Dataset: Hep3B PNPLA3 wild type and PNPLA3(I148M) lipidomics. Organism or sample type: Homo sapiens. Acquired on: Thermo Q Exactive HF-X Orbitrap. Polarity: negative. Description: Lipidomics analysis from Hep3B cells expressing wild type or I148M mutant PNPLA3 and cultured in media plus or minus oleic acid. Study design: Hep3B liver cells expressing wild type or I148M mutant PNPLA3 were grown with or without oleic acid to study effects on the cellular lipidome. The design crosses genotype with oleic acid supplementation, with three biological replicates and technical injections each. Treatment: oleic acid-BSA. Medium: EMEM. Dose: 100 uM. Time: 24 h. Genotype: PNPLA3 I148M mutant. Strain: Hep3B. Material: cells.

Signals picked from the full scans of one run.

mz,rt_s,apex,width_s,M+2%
878.592,749,4.0e6,6,-
880.607,749,3.2e6,7,18
715.574,749,7.5e5,6,-
846.548,750,1.6e6,5,14
1512.117,750,4.8e5,3,53
778.561,751,6.4e7,6,12
718.540,751,1.7e6,6,-
1535.175,751,4.3e5,6,58
1538.137,751,3.1e6,6,48
792.552,752,5.8e6,13,15
887.565,752,3.6e6,7,-
906.623,753,1.3e6,10,-
811.267,753,9.6e5,10,-
797.969,753,9.1e5,11,-
201.143,753,6.6e5,12,-
201.149,753,6.3e5,11,-
821.568,753,4.8e5,17,-
812.283,753,4.6e5,10,-
804.577,754,3.6e8,11,13
1564.152,754,1.3e7,8,49
744.555,754,8.4e6,10,11
816.554,754,5.9e6,8,14
872.563,754,5.4e6,12,19
934.536,754,7.3e5,12,-
767.543,755,2.1e6,15,-
804.165,755,1.2e6,7,-
1632.139,755,5.1e5,10,61
804.462,756,9.0e5,11,-
214.418,756,7.8e5,17,-
790.540,757,3.6e7,8,-
1550.118,757,1.2e6,7,57
804.183,758,5.0e5,10,-
798.959,758,4.2e5,12,-
1658.155,758,4.3e5,9,-
1590.168,759,9.2e6,9,53
690.509,759,8.4e5,6,-
1576.132,760,7.4e5,7,51
837.610,761,8.8e5,9,-
830.163,761,8.7e5,7,-
823.662,761,8.1e5,9,-
207.647,761,6.2e5,13,-
838.627,761,4.2e5,12,-
830.592,762,2.8e8,14,15
831.502,762,9.1e5,14,-
207.654,762,4.9e5,12,-
1616.183,763,7.4e6,10,55
830.150,763,9.6e5,10,-
1685.175,763,4.9e5,8,-
770.570,764,5.3e6,12,16
898.579,764,4.9e6,13,17
830.665,764,1.3e6,11,-
838.561,764,1.0e6,10,-
960.550,764,6.3e5,11,-
889.582,764,2.3e6,6,17
801.613,764,1.0e6,10,-
830.763,764,3.7e5,5,-
214.413,765,4.8e5,16,-
1684.174,765,4.2e5,9,-
847.582,765,4.0e5,12,-
818.571,766,2.3e6,8,24
1476.099,766,7.3e5,7,56
584.526,766,5.6e5,6,-
863.566,767,5.1e6,6,14
748.528,767,5.0e5,7,-
961.552,767,3.7e5,12,-
716.524,768,6.2e7,10,11
1502.116,768,2.9e6,12,53
881.612,768,1.2e6,14,-
754.540,768,6.2e5,9,-
784.512,769,1.1e6,8,-
880.607,770,2.5e6,14,-
1460.069,770,1.5e6,8,33
854.592,771,8.4e6,18,-
1528.131,771,5.5e6,10,48
742.152,772,1.0e6,6,-
1597.120,772,4.8e5,7,-
763.532,772,4.2e5,9,-
281.249,772,3.6e5,8,-
748.470,773,1.1e6,8,-
736.680,773,1.1e6,8,-
1007.895,773,9.6e5,7,-
872.499,773,9.3e5,9,-
1508.069,773,6.6e5,8,-
737.671,773,5.0e5,8,-
749.488,773,4.6e5,8,-
901.582,773,3.8e5,6,-
742.540,774,4.0e8,9,12
1486.085,774,1.1e7,7,48
742.908,774,1.4e6,9,-
743.482,774,5.6e5,9,-
742.168,775,1.2e6,10,-
856.530,775,4.6e5,26,-
743.928,775,4.1e5,9,-
810.527,776,5.9e6,10,13
742.664,776,4.7e5,4,-
582.530,776,4.2e5,16,-
826.502,776,3.8e5,10,-
855.595,776,4.6e6,16,-
762.529,776,7.9e5,11,-
581.527,776,6.4e5,21,-
873.500,776,4.3e5,10,-
792.555,778,1.5e7,7,16
1027.866,778,4.1e6,9,28
1510.085,778,3.2e6,7,42
1095.853,778,7.6e5,7,-
1532.081,778,5.9e5,5,-
814.561,779,5.3e6,12,14
1552.132,779,1.5e6,11,63
1560.103,779,5.6e5,10,51
1576.136,779,3.7e5,10,-
766.645,780,6.1e5,4,-
760.394,780,5.9e5,9,-
772.760,780,5.6e5,10,-
766.540,782,2.2e8,8,13
1534.085,782,5.1e6,7,49
1007.898,782,9.9e5,8,30
1526.116,782,8.0e5,9,-
896.498,782,7.6e5,9,-
788.545,783,3.7e7,12,13
1556.084,783,1.5e6,7,64
596.526,783,8.4e5,8,-
818.567,783,8.3e5,7,-
834.527,783,4.2e6,9,-
913.581,783,8.5e5,6,-
801.565,783,5.6e5,7,-
726.645,783,3.9e5,32,-
915.594,784,5.0e5,5,-
584.526,786,6.4e5,7,-
860.542,787,3.9e5,7,20
775.550,788,4.1e6,9,14
857.611,788,1.7e6,25,-
856.607,790,3.4e6,29,-
872.564,790,6.1e5,31,-
858.614,790,5.2e5,23,-
803.564,795,6.2e5,23,-
878.514,796,3.7e5,13,-
730.540,797,1.5e6,12,12
802.561,798,1.3e6,26,-
780.556,798,6.8e5,10,-
889.582,802,3.7e6,5,15
813.598,803,1.6e6,22,13
793.628,803,6.4e5,19,14
797.604,804,9.0e5,29,14
774.545,804,3.4e6,7,-
754.539,804,1.1e6,9,-
1150.747,806,7.2e5,8,30
789.611,806,4.2e5,15,17
792.578,812,1.5e6,9,-
1124.731,812,1.1e6,7,25
762.566,815,4.6e5,20,-
794.571,817,2.5e6,11,13
756.555,818,4.1e6,10,14
568.531,818,4.1e5,6,8
730.540,819,1.2e7,9,13
792.557,819,2.9e6,7,-
844.608,819,2.2e6,20,14
700.529,819,1.9e6,9,10
798.527,819,6.5e5,9,12
768.555,820,2.3e7,8,13
818.593,820,8.1e6,21,-
836.542,820,1.3e6,9,18
1176.763,820,7.8e5,8,27
788.583,822,5.2e5,21,-
886.580,822,5.0e5,20,-
726.545,823,1.1e6,9,10
882.623,823,8.8e5,20,17
792.577,826,4.7e5,12,-
820.593,828,2.0e6,16,14
750.545,829,5.1e6,7,13
908.639,830,4.6e5,22,-
780.555,832,2.5e6,7,17
1150.747,833,8.3e5,7,27
610.542,834,3.2e6,7,10
678.529,834,2.4e6,7,9
776.561,834,5.0e5,7,-
248.960,838,4.6e6,59,-
790.597,842,1.0e6,27,-
226.978,842,4.4e5,24,-
821.591,843,4.8e5,7,5
794.571,847,9.2e6,7,14
862.559,847,6.0e5,7,16
844.588,848,7.1e5,5,-
891.597,850,3.8e5,6,18
768.556,851,1.1e7,7,-
836.543,851,6.9e5,7,-
1164.763,851,4.6e5,7,28
704.545,853,4.6e5,6,12
636.558,854,6.8e5,6,10
829.645,855,2.7e6,12,17
846.600,855,3.7e5,14,-
803.629,859,4.2e6,14,14
820.587,860,4.0e6,7,16
718.539,861,1.4e6,8,11
798.605,861,5.6e5,47,-
806.592,862,6.2e6,13,13
926.610,862,1.3e6,20,17
858.623,863,2.8e7,15,15
838.558,863,2.2e6,8,12
1584.196,863,4.1e5,8,52
900.531,863,3.9e5,8,-
770.571,864,5.3e7,9,13
1542.145,864,4.6e5,5,33
855.660,865,5.6e6,13,16
832.608,866,3.2e7,27,-
1516.131,866,8.5e5,6,40
725.642,866,6.5e5,29,-
1558.178,867,9.2e5,11,49
858.546,867,4.4e5,9,-
744.555,868,1.2e8,8,12
1490.116,868,1.7e6,6,42
1532.163,868,1.0e6,9,52
834.614,869,4.5e6,27,-
812.543,869,4.5e6,9,15
874.513,869,7.1e5,10,20
880.530,869,5.8e5,10,-
744.928,869,4.6e5,8,-
842.592,870,3.0e6,14,17
1381.857,871,1.7e6,6,35
609.558,871,1.0e6,20,14
901.598,871,9.7e5,30,-
820.586,872,3.2e6,8,-
782.571,872,8.1e5,8,17
908.639,873,4.5e5,28,-
900.595,874,1.5e6,31,-
1194.773,874,1.2e6,7,27
816.576,881,1.1e6,27,-
794.571,882,3.7e6,8,-
677.545,882,7.3e5,18,10
829.645,882,2.5e6,17,16
1355.841,884,1.4e6,7,33
793.629,895,7.2e5,32,-
1178.778,896,8.6e6,7,27
813.598,896,1.7e6,31,14
1246.765,896,1.0e6,7,29
797.603,896,9.4e5,34,-
1132.771,896,4.3e5,7,27
843.660,903,1.8e6,16,15
802.577,904,9.4e5,7,-
784.587,909,4.4e5,12,20
1152.762,910,5.4e6,7,26
639.521,910,1.8e6,5,11
1220.749,910,7.3e5,7,27
293.176,911,6.7e5,12,-
248.960,913,1.8e7,11,1
242.943,913,7.1e5,13,-
467.447,913,6.2e5,11,7
316.948,913,5.4e5,7,-
378.918,913,5.1e5,7,-
665.536,913,9.8e6,5,11
745.610,913,2.7e6,10,14
729.615,913,1.6e6,10,13
725.642,913,7.6e5,11,11
709.544,913,7.5e5,6,13
384.935,913,7.4e5,11,-
481.463,913,5.8e5,11,-
310.931,913,4.9e5,7,-
1027.866,913,4.6e5,10,27
1286.073,913,4.2e5,6,44
495.478,913,3.8e5,11,-
453.431,913,3.7e5,11,-
689.536,914,6.4e5,6,10
796.586,916,8.8e5,8,-
758.571,917,1.3e6,10,12
822.603,919,1.4e6,7,15
728.561,919,1.1e6,8,11
817.645,922,7.1e5,21,16
846.624,926,4.0e5,31,-
778.576,927,2.3e6,8,14
1178.778,928,9.8e5,8,52
732.577,929,1.6e6,8,11
664.589,929,1.2e6,8,13
1369.857,929,4.9e5,8,32
746.591,931,3.6e5,5,13
690.566,932,3.7e5,6,13
226.978,933,6.0e5,25,-
622.578,933,4.0e5,6,10
706.561,934,1.3e6,7,10
638.573,934,1.2e6,7,11
1192.794,938,4.1e5,6,38
843.660,939,9.4e5,16,23
680.576,939,6.4e5,6,37
707.595,939,4.7e5,6,14
690.604,940,1.0e7,6,11
758.592,940,8.8e6,6,13
644.598,940,5.6e5,5,11
854.673,942,2.8e6,6,18
922.660,942,6.1e5,6,15
713.620,943,1.2e6,11,14
638.573,943,1.1e6,6,11
706.561,943,9.1e5,6,-
781.608,944,8.4e5,12,14
1061.637,944,3.8e5,16,24
994.654,945,4.5e5,16,-
1670.352,945,3.8e5,9,68
857.676,946,4.1e7,13,16
925.663,946,3.4e6,14,16
797.655,946,1.5e6,13,14
797.603,946,1.2e6,65,-
746.614,946,9.8e5,23,-
725.641,946,9.4e5,15,16
813.598,947,2.5e6,15,16
793.629,947,1.1e6,33,13
987.633,947,3.9e5,14,-
993.650,948,7.7e5,15,-
798.602,949,1.3e7,8,14
772.586,949,5.5e6,8,15
866.589,949,9.1e5,8,17
840.574,949,3.8e5,7,-
664.589,952,3.4e6,6,11
732.576,952,2.5e6,6,12
1166.778,952,1.6e6,7,29
1409.888,952,5.5e5,5,37
828.658,954,1.2e6,6,17
848.617,957,1.0e6,6,16
870.623,957,6.6e5,15,-
886.655,960,1.4e6,18,18
860.639,960,1.3e6,26,15
883.691,960,6.2e5,15,18
771.637,960,4.7e5,15,-
831.660,961,1.1e7,16,15
899.647,962,9.3e5,17,-
845.611,967,4.5e5,15,-
1383.872,968,2.3e6,6,35
746.589,968,1.9e6,5,13
678.604,968,1.7e6,6,13
637.589,968,5.5e5,11,-
1451.860,968,4.3e5,6,33
705.577,969,5.6e5,12,13
822.602,970,1.8e6,6,22
844.608,970,8.4e5,16,-
1196.789,971,1.0e6,5,29
1206.810,972,1.9e6,6,30
760.609,974,4.0e5,5,-
860.693,980,7.2e5,15,-
720.576,980,4.4e5,9,11
652.589,980,4.2e5,10,12
1180.794,987,7.5e6,6,27
1248.780,988,1.1e6,6,28
1134.787,988,3.7e5,5,22
678.604,991,8.7e5,5,24
871.691,991,6.1e5,20,-
842.673,991,4.3e5,6,15
746.590,991,3.8e5,4,-
756.592,998,7.2e5,7,-
760.608,1001,1.7e7,6,13
682.591,1001,2.1e6,6,38
709.611,1001,1.3e6,6,14
744.613,1001,1.3e6,6,-
692.620,1002,2.6e7,5,13
676.625,1002,2.5e6,5,13
646.614,1002,1.4e6,5,10
746.614,1002,6.3e5,77,-
806.603,1004,8.7e5,8,19
1011.871,1005,5.9e5,6,29
913.663,1005,3.8e5,16,14
845.676,1006,3.2e6,18,15
1079.858,1006,4.5e5,5,27
882.705,1011,5.0e5,6,17
650.610,1012,1.3e6,6,9
718.597,1012,9.7e5,6,11
718.636,1012,4.1e5,6,13
666.605,1013,6.0e6,6,11
734.592,1013,4.9e6,6,12
656.576,1013,7.4e5,6,30
683.594,1013,4.6e5,6,-
1194.809,1016,4.3e5,7,30
826.634,1017,4.8e6,7,15
894.620,1017,4.0e5,7,20
856.689,1024,2.2e6,6,-
924.676,1024,5.2e5,6,20
885.707,1025,2.1e6,17,18
1411.904,1025,5.7e5,6,38
692.620,1026,5.0e6,6,15
760.608,1026,4.6e6,6,18
682.591,1026,5.2e5,6,35
709.611,1026,4.0e5,6,13
800.618,1028,3.7e6,6,14
774.623,1033,5.1e5,5,14
706.636,1033,5.0e5,5,15
850.633,1037,7.4e5,6,16
914.686,1038,4.3e5,17,19
995.666,1039,4.4e5,16,-
859.691,1040,1.2e7,15,17
927.679,1040,1.3e6,16,17
1011.871,1040,1.2e6,6,24
1079.858,1040,8.8e5,6,31
799.668,1041,4.0e5,15,-
1208.825,1043,1.5e6,5,29
664.625,1044,4.4e5,5,13
680.620,1045,2.7e6,6,13
748.607,1045,2.2e6,6,11
1310.121,1049,4.0e5,6,45
678.641,1055,9.7e5,4,12
720.652,1061,2.2e6,5,15
788.639,1061,1.7e6,5,15
652.625,1063,5.0e5,5,11
1011.764,1069,3.7e5,8,22
1037.779,1070,1.5e6,6,24
678.641,1073,1.5e6,5,9
747.632,1073,3.9e5,4,-
